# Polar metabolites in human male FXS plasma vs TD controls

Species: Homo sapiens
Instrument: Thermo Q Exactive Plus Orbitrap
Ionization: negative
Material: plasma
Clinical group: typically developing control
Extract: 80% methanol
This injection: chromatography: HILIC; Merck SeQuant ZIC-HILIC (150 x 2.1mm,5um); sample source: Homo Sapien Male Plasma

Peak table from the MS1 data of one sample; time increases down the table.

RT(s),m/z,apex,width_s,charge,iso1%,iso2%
498,166.061,1.2e5,7,-,-,-
498,108.055,1.2e5,9,-,-,-
498,110.043,1.1e5,6,-,-,-
498,137.023,1.1e5,17,-,-,-
498,174.954,1.0e5,10,-,-,-
498,135.066,1.0e5,6,-,-,-
498,133.059,8.3e4,6,-,-,-
498,377.946,8.1e4,13,-,-,-
498,343.136,7.6e4,9,-,-,-
499,453.928,1.9e5,13,1,20,21
499,473.163,1.8e5,5,-,-,-
499,247.059,1.7e5,11,-,-,-
500,171.077,4.7e5,9,-,-,-
500,170.996,4.6e5,40,-,-,-
500,427.157,3.4e5,4,1,21,-
500,191.019,3.3e5,14,-,-,-
500,193.035,3.2e5,10,-,-,-
500,393.034,2.4e5,7,-,-,-
500,216.064,2.3e5,6,-,-,-
500,275.023,2.0e5,10,-,-,-
500,197.056,1.9e5,9,-,-,-
500,377.002,1.8e5,7,-,-,-
500,155.045,1.7e5,10,-,-,-
500,267.072,1.6e5,6,-,-,-
500,243.018,1.3e5,7,-,-,-
500,257.078,9.7e4,11,-,-,-
500,306.077,9.7e4,6,-,-,-
500,293.099,9.5e4,5,-,-,-
500,139.039,9.5e4,13,-,-,-
500,148.014,9.0e4,9,-,-,-
500,222.098,7.9e4,7,-,-,-
500,78.917,7.8e4,6,-,-,-
500,249.056,7.7e4,11,-,-,-
500,336.899,7.1e4,6,-,-,-
500,343.995,6.4e5,5,1,10,-
500,389.033,5.8e5,4,1,18,-
500,467.010,2.8e5,3,1,22,-
500,319.103,1.4e5,6,-,-,-
500,371.099,1.0e5,6,-,-,-
500,293.045,9.3e4,4,-,-,-
500,567.088,9.3e4,6,-,-,-
500,431.001,8.9e4,4,-,-,-
500,484.880,8.9e4,24,1,25,-
500,371.022,8.3e4,4,-,-,-
500,388.892,7.4e4,23,-,-,-
500,231.062,7.3e4,7,-,-,-
500,329.125,7.2e4,20,-,-,-
501,325.184,8.6e5,8,1,20,-
501,342.998,8.2e5,6,-,-,-
501,297.153,4.2e5,6,-,-,-
501,339.200,3.7e5,8,-,-,-
501,135.944,3.5e5,10,-,-,-
501,194.905,3.4e5,7,-,-,-
501,305.099,2.1e5,4,-,-,-
501,168.029,1.6e5,7,-,-,-
501,454.045,1.6e5,10,-,-,-
501,119.024,1.5e5,14,-,-,-
501,299.008,1.3e5,9,-,-,-
501,316.045,1.1e5,7,-,-,-
501,139.050,1.1e5,13,-,-,-
501,299.025,1.0e5,6,-,-,-
501,176.056,1.0e5,7,-,-,-
501,196.028,9.1e4,7,-,-,-
501,205.072,8.7e4,6,-,-,-
501,497.083,7.6e4,6,-,-,-
501,232.028,2.4e5,11,1,9,-
501,236.056,1.3e5,10,-,-,-
503,152.001,6.4e5,33,-,-,-
503,122.975,3.6e5,11,-,-,-
503,254.067,2.0e5,9,-,-,-
503,177.077,1.9e5,9,-,-,-
503,243.100,1.2e5,4,-,-,-
503,174.040,1.1e5,6,-,-,-
503,148.062,1.1e5,7,-,-,-
503,391.034,1.0e5,6,-,-,-
503,235.073,7.6e4,15,-,-,-
503,117.054,7.3e4,7,-,-,-
503,447.038,2.0e5,7,-,-,-
504,545.105,2.9e5,10,1,21,-
504,86.023,2.4e5,8,-,-,-
504,74.992,1.4e5,11,-,-,-
504,243.062,1.1e5,12,-,-,-
504,267.066,7.9e4,10,-,-,-
504,475.100,3.5e5,9,-,-,-
505,345.009,3.0e5,10,-,-,-
505,205.159,1.4e5,50,-,-,-
505,109.028,1.2e5,7,-,-,-
506,352.052,9.1e4,5,-,-,-
507,235.121,1.2e5,48,-,-,-
508,351.050,7.1e5,21,-,-,-
508,674.043,6.7e5,9,1,23,-
508,242.997,1.0e5,9,-,-,-
509,261.073,4.1e5,3,-,-,-
509,291.130,3.1e5,17,-,-,-
509,329.086,3.0e5,16,-,-,-
510,157.051,6.1e5,6,-,-,-
510,171.067,6.0e5,6,-,-,-
510,157.097,5.7e5,10,-,-,-
510,337.021,5.4e5,14,-,-,-
510,159.113,5.1e5,16,-,-,-
510,332.028,4.4e5,14,-,-,-
510,171.498,4.3e5,10,-,-,-
510,291.136,4.2e5,14,-,-,-
510,133.051,4.1e5,7,-,-,-
510,201.087,3.4e5,10,-,-,-
510,289.068,2.6e5,4,-,-,-
510,228.042,2.0e5,11,-,-,-
510,652.582,1.8e5,10,-,-,-
510,352.015,1.8e5,7,-,-,-
511,72.771,6.8e5,18,-,-,-
511,123.042,6.5e5,14,-,-,-
511,168.006,4.3e5,10,-,-,-
511,496.548,3.3e5,10,2,40,-
511,212.959,2.9e5,11,-,-,-
511,143.082,2.5e5,17,-,-,-
511,250.969,2.3e5,4,-,-,-
511,88.038,2.0e5,14,-,-,-
511,80.120,1.5e5,7,-,-,-
511,237.980,1.3e5,4,-,-,-
511,254.993,7.2e5,10,-,-,-
511,244.001,5.7e5,10,-,-,-
511,369.061,5.6e5,20,-,-,-
511,269.009,4.7e5,11,-,-,-
511,667.058,3.8e5,11,-,-,-
511,272.033,3.6e5,13,-,-,-
511,256.014,3.2e5,13,-,-,-
511,462.068,2.2e5,10,-,-,-
511,240.042,2.0e5,10,-,-,-
513,157.021,8.6e5,10,-,-,-
513,329.532,7.2e5,10,-,-,-
513,348.004,6.6e5,7,-,-,-
513,82.258,6.6e5,16,-,-,-
513,203.103,5.2e5,14,-,-,-
513,73.230,4.5e5,10,-,-,-
513,973.129,4.4e5,7,-,-,-
513,164.020,4.3e5,8,-,-,-
513,73.342,3.9e5,8,-,-,-
513,369.010,3.6e5,17,-,-,-
513,285.041,2.6e5,10,-,-,-
513,301.035,2.6e5,12,-,-,-
513,77.296,2.3e5,16,-,-,-
513,216.990,2.1e5,6,-,-,-
513,666.556,1.9e5,8,-,-,-
513,171.138,1.9e5,24,-,-,-
513,283.016,1.9e5,7,-,-,-
513,71.456,1.8e5,10,-,-,-
513,670.560,1.5e5,4,-,-,-
513,267.030,1.4e5,9,-,-,-
513,621.122,5.2e5,12,1,32,-
513,513.023,4.3e5,8,-,-,-
513,283.025,3.9e5,13,-,-,-
514,164.016,6.7e5,10,-,-,-
514,164.938,4.6e5,16,-,-,-
514,228.990,4.0e5,11,-,-,-
514,164.078,3.8e5,8,-,-,-
514,97.180,2.7e5,10,-,-,-
514,257.022,2.4e5,8,-,-,-
514,116.034,2.0e5,10,-,-,-
514,627.113,1.4e5,4,-,-,-
514,486.562,5.1e5,8,-,-,-
514,681.050,4.2e5,14,-,-,-
514,659.011,4.0e5,7,-,-,-
514,291.240,3.9e5,13,-,-,-
514,291.110,3.8e5,10,-,-,-
514,505.039,3.4e5,11,-,-,-
514,329.218,3.2e5,13,-,-,-
514,646.093,2.5e5,10,-,-,-
514,274.076,2.3e5,16,-,-,-
515,164.005,6.2e5,7,-,-,-
515,290.923,4.0e5,17,-,-,-
515,329.063,3.8e5,9,-,-,-
515,187.072,3.8e5,17,-,-,-
515,291.047,3.8e5,17,-,-,-
515,73.028,3.7e5,30,-,-,-
515,329.069,3.5e5,13,-,-,-
515,328.987,3.0e5,14,-,-,-
515,670.058,2.8e5,11,-,-,-
515,163.997,2.3e5,14,-,-,-
515,233.077,1.8e5,4,-,-,-
516,291.105,6.3e5,16,-,-,-
516,256.001,5.8e5,12,-,-,-
516,540.118,1.1e5,7,-,-,-
516,240.990,1.1e5,6,-,-,-
517,291.057,4.4e5,16,-,-,-
517,328.998,3.8e5,14,-,-,-
517,169.975,2.9e5,13,-,-,-
517,333.040,2.6e5,18,-,-,-
517,312.024,1.4e5,4,-,-,-
517,266.089,1.2e5,16,-,-,-
517,329.092,3.4e5,14,-,-,-
517,647.084,1.2e5,16,-,-,-
517,291.018,1.1e5,4,-,-,-
518,143.070,1.4e5,6,-,-,-
518,118.050,1.4e5,20,-,-,-
518,476.084,4.9e5,9,1,24,-
520,352.015,1.4e5,6,-,-,-
520,447.038,1.6e5,8,-,-,-
521,96.976,7.8e5,6,-,-,-
521,242.997,1.7e5,8,-,-,-
521,129.038,1.7e5,121,-,-,-
521,74.992,1.6e5,10,-,-,-
522,102.055,4.2e5,14,-,-,-
522,151.039,1.3e5,8,-,-,-
522,164.071,7.3e4,7,-,-,-
523,683.035,3.4e5,13,-,-,-
523,687.031,1.5e5,11,-,-,-
523,617.276,9.0e4,13,-,-,-
523,297.244,7.7e4,14,-,-,-
524,83.024,7.6e5,11,-,-,-
524,91.029,6.1e5,11,-,-,-
524,122.035,5.7e5,9,-,-,-
524,133.051,4.9e5,6,-,-,-
524,92.024,4.8e5,6,-,-,-
524,130.040,3.8e5,9,-,-,-
524,107.024,3.1e5,6,-,-,-
524,159.029,2.9e5,30,-,-,-
524,108.019,2.7e5,6,-,-,-
524,150.066,2.6e5,9,-,-,-
524,82.040,2.4e5,6,-,-,-
524,175.062,2.3e5,9,-,-,-
524,86.023,2.3e5,7,-,-,-
524,124.050,1.9e5,6,-,-,-
524,146.035,1.9e5,9,-,-,-
524,130.050,1.9e5,55,-,-,-
524,504.126,1.8e5,9,-,-,-
524,146.071,1.7e5,7,-,-,-
524,107.043,1.7e5,9,-,-,-
524,162.066,1.5e5,9,-,-,-
524,187.062,1.5e5,9,-,-,-
524,96.008,1.4e5,11,-,-,-
524,147.048,1.4e5,10,-,-,-
524,173.082,1.3e5,9,-,-,-
524,135.030,1.2e5,9,-,-,-
524,108.038,1.2e5,9,-,-,-
524,108.055,7.4e4,7,-,-,-
525,119.024,1.4e5,9,-,-,-
525,389.009,1.3e5,7,-,-,-
525,315.095,1.1e5,5,-,-,-
525,684.038,9.4e4,13,-,-,-
525,629.102,1.1e5,9,-,-,-
527,685.032,2.0e5,11,-,-,-
528,607.133,8.5e5,11,1,20,-
528,174.088,8.2e5,11,1,10,-
528,176.992,7.0e5,14,2,18,-
528,177.992,6.0e5,11,2,14,-
528,355.034,9.5e4,11,-,-,-
528,393.019,8.8e4,7,-,-,-
528,631.091,6.7e5,7,1,22,-
528,671.043,2.0e5,10,1,31,62
528,260.036,1.7e5,9,-,-,-
528,603.260,8.3e4,16,-,-,-
528,243.056,7.9e4,9,-,-,-
528,282.252,7.1e4,52,-,-,-
529,78.760,2.9e5,14,-,-,-
529,199.029,1.5e5,16,-,-,-
529,374.979,1.0e5,14,-,-,-
529,111.044,8.6e4,6,-,-,-
530,669.047,3.3e5,9,-,-,-
530,271.052,2.4e5,12,-,-,-
531,357.997,3.2e5,14,-,-,-
531,315.221,2.0e5,14,-,-,-
531,315.077,1.7e5,13,-,-,-
531,136.043,1.3e5,17,-,-,-
531,358.994,1.3e5,10,-,-,-
531,94.976,1.2e5,6,-,-,-
531,314.990,1.1e5,10,-,-,-
531,94.992,1.0e5,18,-,-,-
531,315.217,1.4e5,9,-,-,-
532,75.007,7.2e5,7,-,-,-
532,139.006,1.5e5,9,-,-,-
532,369.083,8.8e4,13,-,-,-
532,351.997,8.1e4,9,-,-,-
532,312.096,7.3e4,14,-,-,-
533,315.072,2.4e5,11,-,-,-
533,315.094,1.3e5,7,-,-,-
533,290.100,8.4e4,38,-,-,-
534,82.028,8.5e5,13,-,-,-
534,108.019,8.4e5,4,-,-,-
534,159.067,7.3e5,11,-,-,-
534,81.044,6.5e5,11,-,-,-
534,107.024,6.5e5,6,-,-,-
534,82.040,5.7e5,6,-,-,-
534,175.062,5.7e5,11,-,-,-
534,150.066,5.5e5,10,-,-,-
534,110.035,4.6e5,11,-,-,-
534,149.046,4.3e5,4,-,-,-
534,162.066,4.3e5,10,-,-,-
534,95.024,4.0e5,11,-,-,-
534,125.034,4.0e5,6,-,-,-
534,146.035,3.7e5,10,-,-,-
534,187.062,3.7e5,11,-,-,-
534,146.071,3.6e5,10,-,-,-
534,139.050,2.9e5,4,-,-,-
534,152.045,2.7e5,4,-,-,-
534,134.071,2.6e5,10,-,-,-
534,135.030,2.3e5,9,-,-,-
534,160.061,2.2e5,20,-,-,-
534,114.018,2.1e5,13,-,-,-
534,162.077,1.9e5,6,-,-,-
534,225.089,1.8e5,3,-,-,-
534,176.057,1.4e5,4,-,-,-
534,314.983,1.3e5,6,-,-,-
534,97.181,7.8e4,10,-,-,-
534,137.071,7.5e4,6,-,-,-
535,173.008,5.2e5,10,-,-,-
535,224.023,4.2e5,9,-,-,-
535,110.975,1.7e5,125,-,-,-
535,189.040,1.0e5,14,-,-,-
535,103.998,8.5e4,14,-,-,-
535,240.000,7.2e4,17,-,-,-
535,314.867,9.5e4,5,-,-,-
537,112.039,7.7e5,7,-,-,-
537,312.172,1.7e5,18,-,-,-
537,173.496,1.1e5,14,-,-,-
537,154.086,7.7e4,9,-,-,-
538,297.153,3.2e5,18,1,23,-
538,339.200,3.1e5,17,-,-,-
538,265.148,2.7e5,23,1,17,-
538,300.005,2.6e5,11,1,13,-
538,172.997,1.1e5,11,-,-,-
538,182.996,7.2e4,16,-,-,-
538,325.184,8.0e5,17,1,19,-
538,348.998,3.4e5,11,1,12,24
538,305.099,1.2e5,7,-,-,-
538,248.080,9.7e4,11,-,-,-
539,133.051,8.3e5,4,-,-,-
539,171.067,7.9e5,13,-,-,-
539,130.040,7.4e5,11,-,-,-
539,120.056,7.3e5,13,-,-,-
539,186.078,5.9e5,13,-,-,-
539,147.067,5.2e5,11,-,-,-
539,172.062,4.6e5,10,-,-,-
539,189.077,4.1e5,10,-,-,-
539,124.050,3.8e5,7,-,-,-
539,173.046,3.6e5,11,-,-,-
539,144.056,3.4e5,11,-,-,-
539,202.073,3.3e5,13,-,-,-
539,198.078,3.2e5,11,-,-,-
539,190.017,2.9e5,10,-,-,-
539,173.082,2.7e5,6,-,-,-
539,158.046,2.5e5,11,-,-,-
539,190.073,2.5e5,11,-,-,-
539,138.066,2.2e5,6,-,-,-
539,150.030,2.1e5,7,-,-,-
539,225.089,1.9e5,3,-,-,-
539,119.060,1.8e5,6,-,-,-
539,135.030,1.7e5,4,-,-,-
539,228.089,1.7e5,6,-,-,-
539,166.061,1.7e5,6,-,-,-
539,195.050,1.5e5,20,-,-,-
539,140.071,1.4e5,26,-,-,-
539,135.011,1.4e5,23,-,-,-
539,164.082,1.3e5,6,-,-,-
539,243.100,1.3e5,4,-,-,-
539,239.105,1.2e5,7,-,-,-
539,94.975,1.2e5,7,-,-,-
539,241.084,1.0e5,9,-,-,-
539,203.093,1.0e5,6,-,-,-
539,223.073,9.3e4,9,-,-,-
539,213.078,9.1e4,9,-,-,-
539,224.094,8.4e4,9,-,-,-
539,232.084,7.4e4,3,-,-,-
540,499.150,9.0e4,14,1,27,-
540,348.105,7.8e4,5,-,-,-
541,157.051,8.2e5,13,-,-,-
541,122.024,7.4e5,13,-,-,-
541,166.014,6.4e5,10,-,-,-
541,105.045,6.4e5,13,-,-,-
541,160.051,3.2e5,10,-,-,-
541,133.040,2.3e5,10,-,-,-
541,139.006,2.3e5,16,-,-,-
541,172.024,1.5e5,14,-,-,-
541,188.057,1.5e5,6,-,-,-
541,191.056,1.3e5,7,-,-,-
541,283.046,2.4e5,10,1,14,-
542,426.023,1.7e5,15,-,-,-
542,353.060,1.2e5,11,-,-,-
542,143.070,8.3e4,63,-,-,-
542,103.998,8.1e4,35,-,-,-
542,94.950,7.5e4,19,-,-,-
544,157.013,3.5e5,13,-,-,-
544,94.976,1.6e5,6,-,-,-
544,261.027,1.1e5,10,-,-,-
544,372.971,1.0e5,14,-,-,-
544,203.067,9.0e4,12,-,-,-
544,253.032,7.3e4,13,-,-,-
544,336.899,1.3e5,15,1,26,-
545,177.040,1.3e5,40,-,-,-
545,396.865,8.0e4,13,1,21,-
547,606.075,8.2e4,13,1,28,-
547,227.982,2.1e5,13,-,-,-
547,390.982,1.6e5,21,1,21,-
547,318.020,8.9e4,12,-,-,-
548,212.005,1.2e5,13,-,-,-
548,118.021,1.0e5,17,-,-,-
548,246.968,9.7e4,10,-,-,-
548,168.990,7.7e4,9,-,-,-
550,134.071,1.0e5,13,-,-,-
550,130.997,1.0e5,23,-,-,-
550,166.061,9.6e4,16,-,-,-
